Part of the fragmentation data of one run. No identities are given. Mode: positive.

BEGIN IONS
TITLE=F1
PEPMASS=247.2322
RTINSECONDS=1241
93.0003 6
124.0902 20
133.0874 11
134.0630 43
135.0206 15
147.1447 20
148.0132 25
150.0491 22
161.2009 50
162.1303 44
163.1128 48
164.0681 23
175.0346 6
176.1056 61
177.1007 41
190.1329 44
191.1482 100
205.1824 17
END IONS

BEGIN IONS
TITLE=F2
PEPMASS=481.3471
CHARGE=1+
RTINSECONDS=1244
167.9516 9
195.9220 4
338.1871 4
409.3271 13
410.2667 5
421.2183 100
425.1528 9
463.3265 5
464.2836 6
END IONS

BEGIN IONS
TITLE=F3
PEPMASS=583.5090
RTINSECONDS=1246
174.0905 4
219.1739 100
245.2213 3
266.9789 3
298.7923 3
303.7523 4
342.3040 4
402.8132 3
442.3238 15
465.2338 5
473.1452 14
498.2362 8
END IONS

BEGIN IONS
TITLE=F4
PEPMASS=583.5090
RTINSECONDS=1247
219.1190 100
266.9928 4
287.1916 4
304.2501 22
341.2920 19
395.3495 5
442.3108 24
443.3282 18
444.0127 10
465.3405 11
473.2483 13
498.3070 9
509.3333 7
510.2873 5
523.3413 18
527.2370 7
565.2781 55
566.3891 18
END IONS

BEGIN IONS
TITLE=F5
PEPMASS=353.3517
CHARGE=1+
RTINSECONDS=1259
111.1456 4
165.1714 5
185.0971 5
210.9471 4
223.0781 5
245.1929 11
247.2434 3
263.2570 24
275.2861 5
279.1915 4
281.2882 43
307.2703 5
308.2206 5
317.2791 12
325.2349 4
335.2329 90
336.3276 100
END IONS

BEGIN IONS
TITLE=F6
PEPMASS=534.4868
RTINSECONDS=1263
101.9101 7
105.0415 7
113.8378 7
128.9530 13
151.0682 10
156.0650 7
196.2068 8
220.9553 14
236.0645 8
268.0961 8
354.2555 8
377.0913 28
377.1823 9
393.2948 13
433.1526 100
433.2405 12
489.3020 15
END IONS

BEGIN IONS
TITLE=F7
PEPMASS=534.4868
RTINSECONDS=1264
330.1371 4
393.3509 20
432.4616 6
433.1699 100
448.9490 8
461.3091 5
471.3381 12
474.3957 7
475.4755 4
476.2630 6
478.2987 23
489.1879 73
490.1944 7
498.4183 4
502.3765 5
516.4427 45
517.4047 37
518.5089 8
END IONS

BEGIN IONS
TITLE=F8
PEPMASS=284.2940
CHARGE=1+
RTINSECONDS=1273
121.0718 7
135.1010 10
149.0454 7
186.1053 9
187.1074 10
199.8961 14
213.2411 11
223.1840 30
227.0963 13
228.9985 20
239.1741 10
242.2982 12
248.2426 8
249.2756 24
253.2256 11
254.2535 10
266.2785 41
267.2614 100
END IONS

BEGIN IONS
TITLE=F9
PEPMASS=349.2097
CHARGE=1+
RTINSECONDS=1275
167.0215 7
170.0601 21
187.2094 7
191.1348 9
193.1807 9
195.0751 7
206.1477 13
207.9355 29
233.0902 6
247.0851 4
261.1876 6
265.1759 10
266.1926 53
277.2498 4
279.2383 5
330.2209 7
331.2347 38
332.1627 100
END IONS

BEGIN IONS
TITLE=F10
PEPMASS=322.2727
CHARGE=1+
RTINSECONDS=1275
95.0857 10
142.0755 7
173.1732 7
205.2149 8
207.8818 8
248.0496 9
277.1679 8
304.0239 19
322.2759 100
END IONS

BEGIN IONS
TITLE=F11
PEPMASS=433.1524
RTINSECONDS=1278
208.9246 6
210.8176 9
215.0542 4
223.0008 5
244.9392 6
279.0778 12
318.8638 9
320.8556 100
322.8288 66
377.0582 52
415.4088 9
416.3007 7
END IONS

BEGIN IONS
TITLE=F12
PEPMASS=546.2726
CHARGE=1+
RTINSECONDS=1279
104.1067 7
133.0856 4
271.2052 4
279.1133 8
321.0265 4
335.1747 10
377.0907 16
433.1526 100
487.2789 12
528.3627 5
END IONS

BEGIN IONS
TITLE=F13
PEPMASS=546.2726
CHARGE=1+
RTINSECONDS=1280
433.1214 100
486.3441 5
487.2827 4
501.1353 92
527.4462 6
528.3867 19
529.3531 23
END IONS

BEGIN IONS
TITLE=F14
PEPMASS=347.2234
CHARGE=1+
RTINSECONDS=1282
170.0863 9
206.0331 46
208.2176 4
264.1085 50
265.1676 8
330.1760 100
331.1864 10
END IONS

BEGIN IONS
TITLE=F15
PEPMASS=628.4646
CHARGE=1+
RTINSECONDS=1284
111.9386 4
133.0857 100
167.9799 8
177.1121 20
190.0860 7
264.2681 19
317.1174 5
335.8372 5
341.3045 7
358.1988 5
364.6756 5
380.4003 5
447.2245 21
452.7242 6
487.3349 16
506.5952 4
508.2781 36
628.4711 76
END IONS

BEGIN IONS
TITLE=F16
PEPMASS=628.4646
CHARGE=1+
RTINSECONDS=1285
221.1034 3
296.3339 4
313.3118 4
329.3108 4
341.4060 18
342.4053 15
362.2028 4
415.2477 14
487.3877 4
505.4178 5
508.2378 30
530.5766 5
565.5302 4
567.0898 8
570.4644 3
585.3539 15
610.2817 12
611.5203 100
END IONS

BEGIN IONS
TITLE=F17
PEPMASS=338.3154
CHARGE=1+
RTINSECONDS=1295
81.0848 8
156.1758 6
203.0514 5
207.1291 6
212.1948 5
234.2189 6
253.2063 13
264.1776 10
272.1216 9
275.1100 8
278.2718 17
281.1732 9
296.3168 10
302.3409 8
303.1699 9
320.2519 39
321.3112 100
338.3109 14
END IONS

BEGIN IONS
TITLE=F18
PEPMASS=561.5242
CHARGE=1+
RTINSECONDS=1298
245.3051 8
246.2011 9
264.2238 11
280.1688 45
281.2080 79
282.2318 25
349.2034 9
399.6595 7
475.3917 7
487.3504 8
498.3092 7
503.2829 10
516.2184 13
526.4710 10
529.5215 7
543.3357 100
544.3944 26
545.3551 9
END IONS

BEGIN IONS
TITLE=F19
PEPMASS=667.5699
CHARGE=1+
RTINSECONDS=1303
172.1227 17
184.0098 16
212.1666 24
276.2652 17
277.1944 20
278.2135 23
279.2237 16
294.2736 16
296.2131 100
354.3500 36
449.3815 26
524.8007 16
526.4793 32
547.3927 38
569.5317 18
591.5673 40
609.5959 80
649.5208 57
END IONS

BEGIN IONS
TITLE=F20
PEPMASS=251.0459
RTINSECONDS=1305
97.0714 6
123.0967 21
139.0400 14
149.0807 12
167.1535 6
205.2048 14
206.1056 22
233.1483 100
233.7846 29
END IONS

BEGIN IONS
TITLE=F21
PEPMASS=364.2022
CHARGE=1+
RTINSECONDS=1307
115.0537 4
171.0078 6
179.1342 7
205.0761 7
207.0045 4
208.0125 20
209.0501 18
221.9756 77
248.1113 4
263.0918 4
280.1403 33
281.1194 28
301.1687 7
319.3370 11
322.3163 4
346.1648 100
347.1615 81
347.9370 4
END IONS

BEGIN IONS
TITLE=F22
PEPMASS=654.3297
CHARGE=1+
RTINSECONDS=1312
213.1618 9
341.3859 15
342.3063 9
343.3635 8
355.2523 14
369.2723 37
389.3372 17
462.2109 7
479.3202 8
513.2983 13
542.3199 12
556.8097 13
567.2537 22
598.3886 100
611.5256 11
622.4016 23
636.6102 16
637.4655 87
END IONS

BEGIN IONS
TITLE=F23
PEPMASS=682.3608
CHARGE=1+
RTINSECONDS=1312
393.0858 5
525.1803 20
526.1835 5
581.2419 100
582.2465 32
637.3046 47
638.3088 17
END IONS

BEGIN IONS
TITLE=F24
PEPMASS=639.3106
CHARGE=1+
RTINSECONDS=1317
337.0234 6
338.0268 5
339.0278 4
393.0857 6
394.0891 11
395.0915 9
470.1206 4
471.1230 5
526.1833 18
527.1859 42
582.2460 23
583.2487 100
639.3113 11
END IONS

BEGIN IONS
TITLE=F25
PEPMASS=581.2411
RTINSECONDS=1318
147.1170 3
219.1746 4
239.0470 3
337.0242 12
393.0865 26
394.0900 4
469.1182 11
470.1217 2
525.1810 68
526.1844 18
581.2432 100
END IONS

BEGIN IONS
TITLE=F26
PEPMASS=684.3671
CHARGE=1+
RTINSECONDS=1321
207.8143 5
242.0330 5
337.0174 5
338.0240 9
339.0261 7
393.0894 5
394.0903 13
395.0909 6
426.2929 5
470.1164 6
523.1523 6
525.1577 9
526.1794 20
527.1855 37
582.2444 26
583.2484 100
594.6994 5
639.3116 8
END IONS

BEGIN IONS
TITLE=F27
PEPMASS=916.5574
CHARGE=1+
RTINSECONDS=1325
184.0730 4
393.0863 7
469.1050 5
525.1805 23
581.2412 100
637.3043 20
END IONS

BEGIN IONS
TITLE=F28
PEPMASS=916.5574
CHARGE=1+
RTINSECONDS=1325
280.2301 7
581.2838 19
637.3141 100
665.1549 5
743.5159 21
790.2863 9
801.2467 6
805.2417 7
822.9388 6
903.3914 8
END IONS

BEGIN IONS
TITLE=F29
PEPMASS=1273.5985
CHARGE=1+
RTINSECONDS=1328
525.1948 14
581.2803 37
637.2968 100
END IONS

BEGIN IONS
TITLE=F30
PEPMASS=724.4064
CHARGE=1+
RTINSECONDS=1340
232.0587 19
361.0626 74
392.3408 29
404.1368 35
408.3553 65
461.2766 71
484.3753 41
520.3361 50
603.5231 79
626.6935 61
644.6770 27
670.3511 83
681.7051 56
715.5942 100
END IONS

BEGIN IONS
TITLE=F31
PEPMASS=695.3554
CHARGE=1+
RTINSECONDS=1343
342.3835 20
395.3089 43
441.4371 11
466.4221 10
524.4661 11
550.2535 20
551.3295 20
575.5657 16
596.5657 18
618.4727 30
621.2935 9
622.5154 17
636.7676 6
637.4371 8
658.3992 16
676.4566 100
677.4855 27
686.9488 43
END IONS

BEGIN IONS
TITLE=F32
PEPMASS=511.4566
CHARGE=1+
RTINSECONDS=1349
171.0811 87
205.9425 29
213.1366 36
230.2276 21
265.0630 51
313.3787 21
341.4106 62
353.3612 75
365.1935 24
428.2851 31
433.3355 26
437.1733 23
440.0469 34
450.2002 26
475.3510 62
493.2941 66
494.2796 100
499.3440 49
END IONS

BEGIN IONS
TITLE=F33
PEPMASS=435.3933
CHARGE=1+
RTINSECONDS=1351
154.0847 42
171.1086 100
400.3672 3
417.3653 8
418.3723 75
END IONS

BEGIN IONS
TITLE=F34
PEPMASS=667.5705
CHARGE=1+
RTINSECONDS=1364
93.0654 6
104.1068 71
105.1102 16
133.1034 7
184.0731 31
203.0200 6
261.2233 11
262.0816 11
269.2206 8
277.2170 11
320.3485 8
326.9375 6
370.0068 12
391.3477 6
487.2770 16
488.2820 100
526.3377 8
547.3561 36
END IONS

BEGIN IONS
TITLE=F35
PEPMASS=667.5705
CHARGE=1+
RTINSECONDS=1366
184.1273 6
270.0855 6
296.2625 8
370.0538 6
383.1228 7
525.3505 8
526.2430 17
546.3832 9
547.3525 100
547.9749 7
564.0743 39
566.3621 5
608.2701 28
609.6335 6
621.3075 8
624.4335 10
635.3065 5
649.6267 13
END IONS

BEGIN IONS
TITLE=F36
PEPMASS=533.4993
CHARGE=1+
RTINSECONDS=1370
313.2573 5
322.3633 6
335.3179 13
341.2492 6
355.2528 6
389.2480 6
397.1554 8
432.3602 12
433.2949 10
452.3106 6
471.6595 6
477.3429 5
488.3795 93
489.1534 8
497.2619 18
515.3516 100
516.4465 25
523.7498 11
END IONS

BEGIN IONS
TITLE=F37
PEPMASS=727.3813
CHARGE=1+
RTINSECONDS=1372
184.0576 7
219.1018 5
603.4099 3
628.5280 32
629.6596 4
668.5667 9
669.3439 100
670.2308 7
681.8300 3
708.5837 4
709.5452 7
END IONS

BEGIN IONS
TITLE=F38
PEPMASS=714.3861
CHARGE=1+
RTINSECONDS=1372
181.0257 30
189.0309 5
227.0465 5
245.0932 9
283.1089 14
283.2627 5
313.1196 38
369.1819 100
501.1431 4
557.2057 51
613.2682 65
669.3307 23
END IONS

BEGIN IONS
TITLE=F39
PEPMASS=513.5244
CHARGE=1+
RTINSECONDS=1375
256.2229 55
257.2281 100
258.2454 47
END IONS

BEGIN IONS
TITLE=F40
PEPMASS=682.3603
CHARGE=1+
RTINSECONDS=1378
310.1820 17
342.0492 34
396.8995 14
442.0295 32
477.3762 18
502.5099 17
621.6981 18
623.3865 94
624.3124 18
625.2189 30
627.6506 19
637.6072 68
649.5057 22
652.2014 17
653.4021 19
663.3076 63
664.5845 100
665.5538 17
END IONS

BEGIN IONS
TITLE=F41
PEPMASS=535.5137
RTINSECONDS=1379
279.1240 14
280.2356 29
291.1085 7
329.2958 8
334.2039 12
341.2674 15
407.7752 75
433.2077 9
472.2642 11
473.6761 8
474.2870 13
475.4204 28
489.3864 9
490.3491 13
491.2493 19
499.3946 10
503.4603 10
517.4165 100
END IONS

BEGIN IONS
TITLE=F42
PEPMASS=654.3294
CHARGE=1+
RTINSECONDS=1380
226.9410 48
244.1915 24
341.2305 33
409.2622 22
427.2952 31
461.2739 44
487.3380 28
527.2963 27
545.2688 30
556.3171 25
569.7708 38
588.8036 25
596.1659 22
598.4291 100
611.3339 26
612.9717 24
624.0388 34
636.3005 64
END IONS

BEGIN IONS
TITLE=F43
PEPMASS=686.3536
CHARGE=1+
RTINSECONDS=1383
133.0856 14
149.0441 8
184.0730 100
199.1684 17
221.0821 8
227.1998 30
341.0177 8
341.3034 14
343.0118 9
346.1055 7
356.0663 6
357.0665 9
359.0272 15
361.0253 16
431.0874 7
475.3842 6
571.4029 10
668.3950 11
END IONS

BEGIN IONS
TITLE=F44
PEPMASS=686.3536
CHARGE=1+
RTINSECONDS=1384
184.0314 6
346.1804 6
357.0717 8
402.1337 6
420.2313 6
430.1473 6
431.1266 22
496.2302 9
545.4708 12
578.5348 11
598.6593 8
641.4734 7
642.6426 7
643.3666 6
650.6335 7
667.5691 7
668.3417 100
669.3436 11
END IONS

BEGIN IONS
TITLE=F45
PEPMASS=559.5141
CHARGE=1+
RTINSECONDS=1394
123.1162 20
128.9533 26
180.0606 14
184.9942 38
293.7422 11
335.9283 13
337.9237 13
341.9884 13
371.2000 17
461.3239 29
476.3098 52
541.3443 51
542.3560 100
END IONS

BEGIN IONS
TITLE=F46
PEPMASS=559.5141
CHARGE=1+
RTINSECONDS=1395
184.9112 4
418.4622 11
430.3931 3
461.3762 8
467.0597 3
476.3135 9
477.3699 5
485.3869 5
496.5464 5
499.2867 4
501.4886 8
514.3869 6
541.4200 100
542.4381 50
543.4278 9
550.3167 20
550.9696 7
551.6865 5
END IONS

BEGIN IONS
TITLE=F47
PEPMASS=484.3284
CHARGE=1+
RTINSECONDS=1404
95.0855 4
184.0726 5
206.0713 5
312.3159 6
341.3043 27
342.3071 22
343.3107 100
466.2783 4
467.2899 4
484.3319 11
END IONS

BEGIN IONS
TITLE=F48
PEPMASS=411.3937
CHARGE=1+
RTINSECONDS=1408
132.9467 8
208.0730 7
238.2125 6
269.1927 7
309.2846 7
339.3672 9
351.3319 9
352.3746 9
353.7969 14
355.1780 10
365.4075 8
369.0727 23
375.3737 24
381.2555 14
383.3068 24
393.3418 100
394.4344 91
396.1238 11
END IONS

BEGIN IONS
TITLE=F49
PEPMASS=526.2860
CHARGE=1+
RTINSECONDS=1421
167.9793 28
465.2344 100
483.2450 4
526.2870 62
END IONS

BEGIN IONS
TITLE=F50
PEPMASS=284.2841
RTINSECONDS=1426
227.1638 3
247.2759 6
248.2079 14
249.2055 57
266.2517 25
267.2339 100
END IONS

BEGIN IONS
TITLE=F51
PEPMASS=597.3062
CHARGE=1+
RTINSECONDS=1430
282.2785 5
341.3040 9
342.3075 26
348.1841 3
350.2041 12
351.2056 3
455.1351 100
END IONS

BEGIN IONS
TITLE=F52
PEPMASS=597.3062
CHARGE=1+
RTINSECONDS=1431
259.9916 4
317.2598 6
322.0530 4
342.0237 5
356.2937 7
424.4334 4
455.1360 100
456.3501 3
498.3811 5
499.4064 23
507.1503 4
539.3276 4
540.5757 22
541.3469 15
544.5319 6
578.4780 16
579.5345 3
592.7230 6
END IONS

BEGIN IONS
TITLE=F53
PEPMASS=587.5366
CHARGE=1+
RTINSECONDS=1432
304.2975 18
305.2378 85
306.2855 30
341.3572 33
342.3464 32
370.2206 25
395.4451 15
396.4211 29
445.7173 21
447.5228 13
489.3417 19
527.2679 36
529.2573 19
541.3450 15
542.3698 50
569.4636 100
570.3401 52
578.4871 16
END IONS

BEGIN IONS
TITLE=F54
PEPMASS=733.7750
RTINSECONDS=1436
184.0100 16
452.3504 4
592.7964 100
593.6000 15
604.3456 11
660.5443 4
698.6571 6
715.3251 10
716.5024 11
END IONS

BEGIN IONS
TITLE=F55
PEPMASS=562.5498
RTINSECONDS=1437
354.0594 16
439.4886 20
459.8989 19
463.2889 40
506.2006 100
544.6327 21
545.2977 28
545.9646 18
END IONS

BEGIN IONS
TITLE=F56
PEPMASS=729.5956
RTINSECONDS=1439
184.1663 15
448.1161 16
515.0247 14
543.6035 17
544.6246 67
588.5238 17
589.5484 14
631.5150 65
669.4558 16
670.7101 21
673.5663 40
674.3256 20
686.5359 17
711.4833 100
712.5479 65
713.5391 14
714.6526 17
729.5948 43
END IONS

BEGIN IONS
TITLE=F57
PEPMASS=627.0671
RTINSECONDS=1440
219.1190 28
247.0261 5
269.2661 12
321.2025 8
339.2198 6
341.2328 100
346.1776 18
358.0422 6
456.2845 7
485.3578 5
486.4712 5
528.5928 5
529.3206 6
537.7110 6
581.7180 8
583.3515 7
609.0024 33
610.2284 25
END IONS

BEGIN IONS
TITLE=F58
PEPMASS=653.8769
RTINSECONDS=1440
184.8476 14
341.2578 72
369.2383 14
468.3880 25
512.3492 41
513.4800 17
523.6175 16
526.4235 15
535.3473 19
567.3227 19
606.0995 19
609.9805 15
610.5886 15
611.4399 100
617.3767 19
635.3427 37
636.5514 83
637.4255 35
END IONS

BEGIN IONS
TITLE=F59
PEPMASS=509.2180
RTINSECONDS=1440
225.8365 14
286.7471 24
341.2720 23
368.4260 23
377.1724 23
419.1889 52
448.2567 23
458.0889 14
467.8467 21
491.4103 100
END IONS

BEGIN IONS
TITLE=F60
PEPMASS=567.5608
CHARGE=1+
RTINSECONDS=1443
141.0473 10
279.0430 13
283.1955 70
285.3248 55
423.1062 31
425.0926 13
426.4156 71
444.3427 21
451.3506 14
469.3855 12
495.3461 26
507.3357 25
520.2842 14
523.5934 11
525.0894 20
549.4842 100
550.3149 15
551.2408 14
END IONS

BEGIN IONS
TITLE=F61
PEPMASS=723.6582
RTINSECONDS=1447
341.2423 13
429.2372 14
457.0630 14
463.3524 13
501.4623 15
575.5473 11
579.3160 11
582.6357 100
583.4968 25
591.2360 15
603.6681 11
607.4135 15
625.6053 65
664.5303 11
679.5302 17
680.3873 20
705.6080 25
706.4827 20
END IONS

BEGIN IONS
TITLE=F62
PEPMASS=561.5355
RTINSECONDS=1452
136.9622 37
200.1276 22
299.0240 23
337.1950 37
341.3165 35
369.4106 36
370.2975 48
405.4887 22
455.4439 46
497.6680 59
503.0792 31
507.7030 51
518.1757 31
525.0993 40
529.4771 62
532.2782 30
543.4327 100
544.5053 24
END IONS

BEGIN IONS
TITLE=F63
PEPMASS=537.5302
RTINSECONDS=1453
179.2061 13
298.3279 27
299.0129 19
313.2753 26
341.7460 31
350.2796 12
378.0543 18
396.2737 40
425.0802 16
427.2684 31
447.3654 39
480.1318 22
482.2287 24
509.5850 32
511.0584 25
519.6025 100
520.2324 41
524.1947 47
END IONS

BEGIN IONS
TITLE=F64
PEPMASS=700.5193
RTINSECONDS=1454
183.9963 58
282.3146 24
401.1477 14
416.1925 20
419.2342 31
434.1682 13
510.3530 12
549.1127 14
559.5419 18
586.6976 15
602.3755 12
618.4582 12
638.1254 14
642.1988 13
668.4647 16
669.8944 13
682.4692 100
683.3207 43
END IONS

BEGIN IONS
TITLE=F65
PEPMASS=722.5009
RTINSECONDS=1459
340.2047 26
363.2011 22
424.2828 24
441.2669 27
447.4451 34
455.1694 25
467.3377 24
539.4270 100
581.5521 91
589.4067 23
625.2217 41
637.5067 29
647.3740 23
663.4485 72
678.3182 52
704.2758 72
705.6506 43
708.7728 22
END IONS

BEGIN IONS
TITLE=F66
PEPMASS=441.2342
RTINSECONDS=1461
230.9386 56
269.2101 23
283.2303 19
301.3463 52
309.0062 22
311.2839 17
312.2525 15
323.3421 14
341.2579 27
354.2030 16
367.2708 15
369.1748 16
381.3074 17
383.2498 16
395.2465 17
405.3416 15
423.2966 100
424.2929 16
END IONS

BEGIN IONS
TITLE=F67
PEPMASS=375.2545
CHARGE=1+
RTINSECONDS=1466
170.1257 9
206.0583 34
292.1609 48
301.2841 4
358.2444 100
END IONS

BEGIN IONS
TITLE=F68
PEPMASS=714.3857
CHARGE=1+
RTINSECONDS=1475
184.0274 5
573.4550 6
593.9773 6
613.2963 17
614.2420 3
616.5275 3
669.4318 100
671.3292 7
696.6047 7
END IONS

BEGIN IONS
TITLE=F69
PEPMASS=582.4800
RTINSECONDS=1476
301.2106 100
302.2145 3
303.2151 3
314.0773 5
337.0219 5
394.0883 3
470.1161 3
502.3872 7
526.1813 12
END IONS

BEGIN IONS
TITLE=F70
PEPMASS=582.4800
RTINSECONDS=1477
301.1891 100
304.2084 24
371.0720 22
519.3804 7
525.2505 4
526.2516 13
537.3801 7
564.4328 12
565.3516 4
END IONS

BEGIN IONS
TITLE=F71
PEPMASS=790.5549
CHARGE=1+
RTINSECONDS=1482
399.4014 5
524.2739 5
526.2225 5
605.6507 100
649.5475 29
667.5070 7
674.3308 5
692.5093 10
703.5460 13
705.3282 5
731.4812 7
733.3167 6
747.4751 23
758.4131 5
772.6097 35
773.5308 8
781.8175 5
790.5493 59
END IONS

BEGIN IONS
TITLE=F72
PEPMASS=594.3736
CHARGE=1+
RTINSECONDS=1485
338.2401 16
339.9589 8
341.3518 80
453.2608 5
464.3113 27
482.3085 100
531.4127 3
575.5183 4
576.4342 15
END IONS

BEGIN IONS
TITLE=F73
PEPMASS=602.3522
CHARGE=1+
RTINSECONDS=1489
165.9189 20
219.1135 4
241.0577 4
384.1702 69
602.3509 100
END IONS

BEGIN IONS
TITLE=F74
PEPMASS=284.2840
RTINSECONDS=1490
247.2255 6
248.1795 10
249.1904 49
266.2163 20
267.2064 100
END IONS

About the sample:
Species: Mus musculus
MS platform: LTQ Orbitrap Velos
Extract: MPLEx chloroform/methanol, lipid phase
Time: 4 days
Material: brain cortex
Treatment: wild-type West Nile virus
Method: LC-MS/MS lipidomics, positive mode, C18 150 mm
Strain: C57BL/6J
Data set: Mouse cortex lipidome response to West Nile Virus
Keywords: omics, lipidomics, WNV
Accession: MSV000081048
